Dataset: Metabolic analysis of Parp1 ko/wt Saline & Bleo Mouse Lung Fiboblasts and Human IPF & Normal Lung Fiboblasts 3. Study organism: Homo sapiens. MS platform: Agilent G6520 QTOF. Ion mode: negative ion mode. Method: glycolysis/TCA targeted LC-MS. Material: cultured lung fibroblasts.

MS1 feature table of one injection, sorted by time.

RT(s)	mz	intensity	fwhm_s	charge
447	261.059	1.9e3	88	-
447	203.086	1.1e3	18	-
447	305.021	9.5e2	29	-
447	183.004	9.3e2	48	-
447	357.929	8.7e2	62	-
447	969.000	8.1e2	65	-
447	1034.990	7.9e2	112	-
448	707.308	2.2e3	54	-
448	645.301	1.7e3	19	1
448	298.998	9.8e2	18	-
450	92.025	1.3e3	39	-
450	242.218	9.8e2	18	-
450	203.083	8.2e2	27	-
451	194.094	1.2e3	54	-
451	375.212	9.3e2	33	-
452	175.091	2.0e3	9	-
452	141.090	9.2e2	31	-
453	643.287	3.0e3	22	1
453	497.130	1.3e3	35	-
453	748.521	8.6e2	36	-
454	331.189	2.3e3	27	-
454	271.204	1.1e3	10	-
454	622.303	9.8e2	16	-
455	243.044	3.0e3	18	-
455	138.027	1.0e3	12	-
455	239.079	7.9e2	9	-
455	271.084	7.5e2	21	-
456	601.324	3.2e3	22	1
456	417.221	8.8e2	44	-
458	485.125	9.6e2	11	-
458	586.301	7.3e2	29	-
459	239.077	1.2e3	29	-
459	442.241	7.5e2	11	-
459	796.027	7.2e2	25	-
461	271.209	1.8e3	14	-
461	479.216	7.4e2	26	-
462	199.170	9.2e2	8	-
462	185.116	8.1e2	52	-
463	608.319	1.7e3	33	-
463	319.090	1.2e3	19	-
463	223.019	8.3e2	13	-
464	663.316	1.8e3	26	1
464	251.159	8.0e2	11	-
465	61.988	2.7e3	18	-
465	249.144	9.2e2	14	-
465	177.039	8.0e2	13	-
466	129.091	2.4e3	28	-
466	490.293	1.2e3	28	-
466	914.586	1.1e3	7	-
466	317.200	8.1e2	10	-
467	243.081	1.5e3	28	-
467	305.016	1.1e3	15	-
467	891.593	1.0e3	33	-
467	617.269	8.7e2	15	-
467	215.032	8.5e2	25	-
467	912.575	7.4e2	17	-
468	416.224	1.4e3	27	-
469	888.572	2.3e3	20	-
469	595.288	1.5e3	23	1
469	208.070	1.3e3	29	-
469	910.558	1.1e3	14	1
471	485.119	9.7e2	20	-
472	889.576	1.1e3	20	-
472	151.047	8.8e2	19	-
473	316.192	3.3e3	17	-
473	145.086	1.9e3	23	-
473	270.207	1.2e3	29	-
473	335.217	1.1e3	45	-
473	199.166	8.2e2	5	-
474	882.526	2.2e3	18	1
474	703.441	2.2e3	17	1
474	890.589	2.1e3	29	-
474	892.603	1.4e3	43	-
474	317.206	1.2e3	28	-
474	573.292	9.8e2	14	-
474	994.027	8.4e2	39	-
475	884.542	1.9e3	19	-
475	880.512	1.6e3	17	1
475	183.011	1.6e3	26	-
475	194.093	8.6e2	25	-
476	233.118	3.0e3	37	-
476	349.201	2.7e3	36	1
476	159.101	2.5e3	18	-
476	189.127	2.1e3	31	-
476	176.044	1.6e3	154	-
476	249.033	1.0e3	9	-
476	379.251	8.5e2	11	-
477	199.169	8.2e2	11	-
477	385.183	8.0e2	8	-
477	242.216	7.3e2	26	-
478	271.206	2.2e3	29	-
478	193.053	2.0e3	221	-
479	284.267	1.7e3	90	-
479	149.986	1.5e3	19	-
479	796.018	8.9e2	8	-
480	285.100	2.4e3	162	-
480	171.135	2.2e3	64	-
480	157.085	9.1e2	34	-
480	223.021	8.2e2	26	-
480	854.498	7.4e2	17	-
481	391.204	1.3e3	32	-
482	941.002	1.5e3	153	-
482	303.230	1.3e3	27	-
482	858.520	1.1e3	14	-
482	235.179	1.1e3	18	-
482	305.018	1.1e3	6	-
482	693.973	9.8e2	33	-
482	897.018	9.5e2	57	-
482	311.168	8.0e2	20	-
482	1036.064	7.6e2	22	-
483	121.032	1.2e3	103	-
483	242.170	1.2e3	12	-
483	269.246	9.9e2	26	-
483	935.962	8.9e2	7	-
483	223.135	8.8e2	52	-
483	150.934	8.2e2	35	-
485	237.091	1.5e3	18	-
485	856.511	1.1e3	26	-
486	420.222	9.1e2	12	-
486	184.010	8.1e2	26	-
487	385.246	8.3e2	21	-
488	861.545	1.4e3	28	-
488	857.515	8.2e2	37	-
489	858.528	1.3e3	31	-
490	154.946	7.4e2	63	-
490	161.042	7.4e2	10	-
492	859.530	9.1e2	27	-
493	860.543	1.9e3	35	-
493	139.983	9.0e2	17	-
493	174.050	8.0e2	30	-
494	850.556	1.7e3	25	-
494	208.069	1.2e3	18	-
494	172.102	1.1e3	35	-
494	235.181	9.9e2	11	-
495	406.150	9.3e2	9	-
496	893.609	8.0e2	42	-
497	852.571	1.5e3	43	-
497	183.009	1.2e3	14	-
497	894.620	1.0e3	28	1
498	196.075	9.0e2	11	-
499	172.957	1.1e3	95	-
500	830.498	1.3e3	22	-
500	235.177	8.3e2	15	-
501	825.551	1.7e3	42	-
501	723.498	1.5e3	24	-
501	747.507	1.2e3	14	1
502	822.534	3.2e3	13	1
502	868.603	2.8e3	25	-
502	820.517	2.3e3	23	1
502	825.544	2.0e3	18	-
502	846.612	7.6e2	20	-
503	822.528	2.9e3	14	1
503	871.627	1.3e3	26	1
503	223.022	9.4e2	14	-
504	462.175	1.4e3	37	-
504	794.533	1.3e3	26	1
504	464.162	1.0e3	9	-
504	325.031	8.5e2	6	-
504	404.758	8.2e2	23	-
505	826.555	1.7e3	24	-
505	869.607	1.4e3	26	-
505	724.501	1.1e3	19	-
505	299.004	8.5e2	16	-
506	828.571	1.0e3	21	1
506	243.080	8.3e2	16	-
507	796.519	3.4e3	18	-
507	870.619	2.4e3	24	-
507	827.569	1.1e3	8	-
507	116.075	9.9e2	36	-
507	768.521	7.3e2	16	-
508	560.151	1.3e3	40	-
509	524.175	2.4e3	33	-
509	172.097	1.0e3	8	-
509	830.585	9.6e2	23	-
509	187.096	7.7e2	7	-
510	798.527	1.6e3	16	1
510	1008.005	1.2e3	143	-
510	464.162	1.0e3	10	-
510	179.055	1.0e3	16	-
510	357.930	1.0e3	4	-
510	305.249	8.6e2	14	-
510	840.010	7.7e2	9	-
511	845.608	2.3e3	21	-
511	797.521	1.8e3	16	-
511	725.518	7.7e2	26	-
512	421.217	1.3e3	44	-
512	428.177	1.0e3	21	-
512	405.765	7.9e2	14	-
512	485.115	7.3e2	9	-
513	172.101	8.7e2	12	-
514	442.126	8.8e2	25	-
514	177.041	8.0e2	57	-
515	800.543	2.0e3	17	1
515	803.562	1.8e3	48	1
515	780.481	1.7e3	16	1
515	701.509	1.6e3	17	1
515	340.996	1.0e3	16	-
515	223.019	8.3e2	6	-
515	699.494	7.9e2	13	-
515	796.020	7.9e2	36	-
